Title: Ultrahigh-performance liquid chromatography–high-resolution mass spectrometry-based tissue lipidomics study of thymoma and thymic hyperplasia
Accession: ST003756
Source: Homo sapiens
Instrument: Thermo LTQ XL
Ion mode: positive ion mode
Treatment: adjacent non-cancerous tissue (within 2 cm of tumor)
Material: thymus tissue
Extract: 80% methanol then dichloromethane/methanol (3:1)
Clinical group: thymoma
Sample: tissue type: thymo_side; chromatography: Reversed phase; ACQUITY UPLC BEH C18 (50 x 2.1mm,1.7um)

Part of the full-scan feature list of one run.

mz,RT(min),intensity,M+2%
429.394,9.86,8.6e3,-
457.436,9.88,1.6e4,-
768.690,9.88,1.1e4,-
688.587,9.88,1.1e4,-
746.633,9.88,9.7e3,-
436.341,9.90,1.5e4,-
613.558,9.90,8.3e3,-
687.575,9.90,6.6e3,-
524.539,9.91,2.2e4,-
142.026,9.91,8.0e3,-
242.176,9.91,6.6e3,-
157.134,9.93,6.1e3,-
115.123,9.94,1.7e4,-
686.571,9.94,1.1e4,-
770.635,9.96,8.9e3,-
431.411,9.98,2.7e4,-
273.254,9.98,8.9e3,-
603.504,9.98,6.2e3,-
794.569,9.99,5.0e4,-
384.356,9.99,2.2e4,-
384.336,9.99,1.7e4,-
429.396,9.99,1.1e4,-
786.573,9.99,8.3e3,-
813.641,10.01,8.2e3,-
429.419,10.01,7.3e3,-
746.641,10.01,6.9e3,-
676.528,10.02,1.9e4,-
823.639,10.02,1.5e4,-
605.525,10.02,1.0e4,-
384.330,10.04,9.7e3,-
770.638,10.06,7.3e3,-
822.636,10.07,4.0e4,-
198.267,10.07,1.7e4,-
338.334,10.07,7.7e3,-
605.512,10.07,7.0e3,-
773.607,10.07,6.2e3,-
660.556,10.09,4.5e4,7
752.595,10.09,3.3e4,-
752.607,10.09,1.5e4,-
753.523,10.09,1.3e4,-
605.453,10.09,1.2e4,-
752.458,10.09,8.1e3,-
595.613,10.10,1.4e4,-
800.533,10.10,6.2e3,-
733.594,10.10,5.9e3,-
801.618,10.12,3.2e4,-
836.510,10.12,8.1e3,-
956.500,10.12,6.8e3,-
734.545,10.12,6.1e3,-
772.603,10.13,2.2e4,-
753.587,10.13,1.7e4,-
848.652,10.13,1.3e4,-
589.479,10.13,1.3e4,-
429.351,10.13,7.9e3,-
796.589,10.13,6.6e3,-
752.621,10.15,1.1e4,-
188.142,10.15,8.6e3,-
752.666,10.15,6.6e3,-
790.529,10.15,6.3e3,-
786.629,10.15,5.9e3,-
800.616,10.17,6.2e4,-
752.630,10.17,1.4e4,-
752.483,10.17,1.1e4,-
868.526,10.17,1.0e4,-
552.562,10.17,8.1e3,-
752.470,10.17,7.8e3,-
752.643,10.17,7.5e3,-
933.895,10.17,6.2e3,-
752.659,10.17,6.2e3,-
774.540,10.18,2.3e4,-
786.570,10.18,6.1e3,-
772.604,10.20,1.9e4,-
812.638,10.20,8.0e3,-
753.608,10.21,7.8e3,-
537.535,10.21,6.2e3,-
732.554,10.23,1.6e4,-
705.552,10.23,1.4e4,-
702.511,10.23,8.9e3,-
384.365,10.24,8.7e3,-
429.359,10.24,7.1e3,-
356.316,10.26,1.0e4,-
338.324,10.26,6.1e3,-
703.571,10.28,6.7e3,-
429.367,10.29,9.8e3,-
1181.987,10.29,6.5e3,-
753.535,10.31,1.1e4,-
752.585,10.32,2.7e4,-
610.561,10.32,1.5e4,-
800.552,10.32,6.7e3,-
781.606,10.34,1.0e4,-
780.593,10.34,9.5e3,-
778.595,10.34,9.3e3,-
575.495,10.34,8.2e3,-
734.549,10.34,7.0e3,-
998.835,10.36,8.8e3,-
752.533,10.37,2.6e4,-
799.640,10.37,1.0e4,-
116.081,10.37,6.2e3,-
384.337,10.39,1.8e4,-
617.501,10.39,9.3e3,-
775.630,10.39,7.5e3,-
782.611,10.39,6.9e3,-
198.269,10.40,1.7e4,-
356.352,10.40,1.1e4,-
429.375,10.40,7.4e3,-
729.581,10.40,6.3e3,-
966.098,10.40,6.2e3,-
841.641,10.42,6.0e3,-
760.611,10.42,5.9e3,-
200.137,10.43,1.2e4,-
752.513,10.43,1.0e4,-
429.379,10.43,8.6e3,-
752.485,10.43,7.5e3,-
798.638,10.45,1.5e4,-
611.561,10.45,6.4e3,-
429.417,10.47,8.4e3,-
636.526,10.47,8.4e3,-
659.493,10.47,6.2e3,-
338.328,10.50,9.0e3,-
807.622,10.50,7.2e3,-
801.635,10.50,6.0e3,-
636.584,10.54,1.6e4,-
429.420,10.54,9.0e3,-
137.046,10.54,6.4e3,-
415.389,10.54,6.4e3,-
384.370,10.54,6.3e3,-
638.561,10.56,4.6e4,-
429.387,10.56,9.9e3,-
142.026,10.56,7.7e3,-
643.517,10.58,7.5e3,-
601.513,10.58,6.2e3,-
703.568,10.58,6.1e3,-
774.626,10.59,3.4e4,-
754.588,10.59,1.1e4,-
111.091,10.61,2.6e4,-
774.562,10.61,1.5e4,-
732.589,10.61,1.3e4,-
705.564,10.61,6.2e3,-
751.545,10.64,1.0e4,-
728.660,10.64,5.9e3,-
755.579,10.66,4.3e4,-
200.134,10.66,1.2e4,-
338.332,10.66,1.0e4,-
610.570,10.66,8.5e3,-
548.538,10.67,1.4e4,-
611.607,10.67,1.3e4,-
704.562,10.67,1.1e4,-
588.531,10.67,7.7e3,-
200.129,10.67,6.7e3,-
728.485,10.67,6.6e3,-
762.629,10.69,1.7e4,-
610.521,10.69,8.9e3,-
750.542,10.70,2.7e4,-
198.265,10.70,1.8e4,-
824.651,10.70,6.7e3,-
567.554,10.72,6.6e4,-
763.644,10.72,8.9e3,-
182.142,10.72,7.4e3,-
763.565,10.72,6.2e3,-
758.606,10.73,2.1e4,-
784.583,10.73,1.3e4,-
200.136,10.73,1.3e4,-
759.597,10.73,1.3e4,-
762.529,10.75,7.2e3,-
728.468,10.75,6.2e3,-
759.569,10.77,1.1e4,-
338.334,10.77,1.1e4,-
429.393,10.77,1.0e4,-
800.532,10.77,7.2e3,-
812.510,10.77,6.9e3,-
728.534,10.78,2.5e4,-
762.573,10.78,1.8e4,-
772.640,10.78,1.3e4,-
762.540,10.78,8.2e3,-
189.912,10.78,6.4e3,-
385.340,10.78,6.2e3,-
728.504,10.80,8.9e3,-
762.638,10.81,3.4e4,34
384.360,10.81,1.8e4,-
767.577,10.81,1.3e4,-
829.599,10.81,6.4e3,-
760.608,10.83,1.8e4,-
729.595,10.83,1.3e4,-
759.685,10.83,1.2e4,-
804.573,10.83,7.7e3,-
759.608,10.84,2.1e4,-
760.622,10.84,1.5e4,-
759.586,10.84,1.0e4,-
759.575,10.84,9.6e3,-
759.702,10.84,7.1e3,-
918.686,10.84,6.0e3,-
338.329,10.86,1.1e4,-
200.140,10.86,9.4e3,-
966.127,10.86,7.4e3,-
728.491,10.86,6.3e3,-
429.392,10.87,1.3e4,-
800.550,10.87,7.6e3,-
273.494,10.87,7.1e3,-
844.526,10.87,7.0e3,-
339.336,10.87,6.1e3,-
